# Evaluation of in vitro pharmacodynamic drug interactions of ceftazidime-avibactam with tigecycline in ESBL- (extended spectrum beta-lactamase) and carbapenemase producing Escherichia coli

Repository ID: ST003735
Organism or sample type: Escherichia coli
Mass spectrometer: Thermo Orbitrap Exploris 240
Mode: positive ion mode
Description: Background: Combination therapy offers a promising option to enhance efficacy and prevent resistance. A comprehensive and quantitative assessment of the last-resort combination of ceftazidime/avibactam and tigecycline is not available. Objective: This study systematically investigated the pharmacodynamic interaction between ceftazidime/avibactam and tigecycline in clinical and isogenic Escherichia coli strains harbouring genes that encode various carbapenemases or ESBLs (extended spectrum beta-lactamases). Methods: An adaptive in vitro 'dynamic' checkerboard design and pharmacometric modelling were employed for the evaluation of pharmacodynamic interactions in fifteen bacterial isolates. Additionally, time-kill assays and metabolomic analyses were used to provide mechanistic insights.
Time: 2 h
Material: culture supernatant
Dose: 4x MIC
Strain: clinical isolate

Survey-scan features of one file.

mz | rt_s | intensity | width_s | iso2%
354.1631 | 537 | 1.5e6 | 5 | -
543.2631 | 537 | 1.3e6 | 6 | -
94.0619 | 537 | 1.1e6 | 7 | -
592.3179 | 537 | 7.3e5 | 4 | -
251.1407 | 538 | 4.9e6 | 9 | -
488.2862 | 538 | 3.4e6 | 9 | -
559.3804 | 538 | 3.3e6 | 7 | -
176.0916 | 538 | 1.8e6 | 12 | -
250.1443 | 538 | 1.1e6 | 11 | -
393.2491 | 538 | 9.8e5 | 26 | -
465.2065 | 538 | 7.5e5 | 10 | -
370.1580 | 538 | 6.5e5 | 9 | -
359.2794 | 538 | 6.4e5 | 11 | -
70.0649 | 539 | 5.3e6 | 5 | -
122.0618 | 539 | 3.0e6 | 5 | -
122.0740 | 539 | 2.6e6 | 8 | -
332.3308 | 539 | 1.5e6 | 152 | -
131.1177 | 539 | 9.5e5 | 148 | -
717.5214 | 539 | 6.1e5 | 8 | -
381.2468 | 540 | 7.4e6 | 8 | -
122.0989 | 540 | 4.8e6 | 3 | -
122.0623 | 540 | 4.0e6 | 5 | -
122.0869 | 540 | 1.7e6 | 14 | -
373.2805 | 540 | 1.6e6 | 20 | -
122.1174 | 540 | 1.5e6 | 7 | -
228.4158 | 540 | 1.5e6 | 12 | -
122.0718 | 540 | 1.4e6 | 7 | -
519.2290 | 540 | 1.4e6 | 5 | -
122.0919 | 540 | 1.3e6 | 11 | -
348.1762 | 540 | 1.3e6 | 12 | -
261.0900 | 540 | 1.2e6 | 7 | -
296.0661 | 540 | 1.1e6 | 6 | -
302.1818 | 540 | 7.9e5 | 12 | -
164.0292 | 541 | 7.6e5 | 7 | -
144.0629 | 541 | 6.9e5 | 14 | -
305.1081 | 541 | 6.0e5 | 11 | -
443.2242 | 541 | 1.8e6 | 10 | -
334.1393 | 541 | 1.7e6 | 10 | -
424.2075 | 541 | 1.5e6 | 6 | -
228.4184 | 541 | 1.2e6 | 10 | -
87.0996 | 541 | 6.3e5 | 10 | -
123.0779 | 542 | 6.5e6 | 11 | -
521.2809 | 542 | 5.0e6 | 5 | -
489.2549 | 542 | 4.1e6 | 6 | -
361.2714 | 542 | 2.1e6 | 13 | -
360.2617 | 542 | 1.3e6 | 9 | -
87.0439 | 542 | 1.3e6 | 9 | -
148.0602 | 542 | 9.1e5 | 6 | -
291.0972 | 542 | 7.6e5 | 8 | -
622.3281 | 542 | 7.4e5 | 11 | -
435.1296 | 542 | 6.7e5 | 7 | -
543.2628 | 543 | 1.5e6 | 3 | -
575.3023 | 543 | 1.4e6 | 6 | -
539.2819 | 543 | 1.1e6 | 5 | -
442.2290 | 543 | 9.0e5 | 9 | -
262.1411 | 543 | 6.7e5 | 7 | -
386.1917 | 544 | 1.4e6 | 6 | -
70.0650 | 545 | 6.1e6 | 5 | -
336.1913 | 545 | 2.6e6 | 6 | -
337.1478 | 545 | 2.5e6 | 15 | -
421.2554 | 545 | 1.7e6 | 6 | -
193.1313 | 545 | 8.5e5 | 10 | -
249.1250 | 545 | 7.8e5 | 6 | -
341.1219 | 545 | 6.9e5 | 12 | -
158.1174 | 545 | 6.1e5 | 111 | -
362.1918 | 546 | 7.5e6 | 18 | -
129.0656 | 546 | 7.5e6 | 6 | -
72.0806 | 546 | 3.4e6 | 4 | -
308.1237 | 546 | 2.1e6 | 8 | -
244.1289 | 546 | 2.1e6 | 6 | -
384.1736 | 546 | 1.6e6 | 13 | -
531.2766 | 546 | 1.4e6 | 5 | -
505.2318 | 546 | 1.0e6 | 11 | -
556.2718 | 546 | 9.7e5 | 8 | -
304.2995 | 546 | 9.6e5 | 111 | -
596.3026 | 546 | 8.4e5 | 11 | -
289.1866 | 546 | 8.2e5 | 6 | -
712.3610 | 546 | 6.6e5 | 6 | -
410.2031 | 546 | 6.4e5 | 3 | -
84.0806 | 546 | 6.0e5 | 25 | -
301.1502 | 547 | 2.5e6 | 8 | -
414.1979 | 547 | 1.9e6 | 10 | -
473.2347 | 547 | 1.5e6 | 7 | -
287.1032 | 547 | 9.2e5 | 15 | -
218.1151 | 547 | 8.7e5 | 5 | -
176.1028 | 547 | 8.0e5 | 12 | -
381.1741 | 547 | 6.7e5 | 12 | -
83.0602 | 547 | 6.2e5 | 7 | -
70.0638 | 547 | 6.1e5 | 7 | -
495.2170 | 547 | 6.0e5 | 6 | -
436.2397 | 547 | 5.9e5 | 12 | -
124.0787 | 548 | 1.5e6 | 6 | -
84.0442 | 548 | 1.1e6 | 9 | -
184.0714 | 548 | 8.9e5 | 7 | -
189.0868 | 548 | 7.2e5 | 12 | -
70.0650 | 549 | 6.2e6 | 5 | -
283.1396 | 549 | 1.8e6 | 10 | -
122.0984 | 549 | 1.6e6 | 8 | -
260.1601 | 549 | 7.5e5 | 15 | -
424.2074 | 550 | 2.5e6 | 6 | -
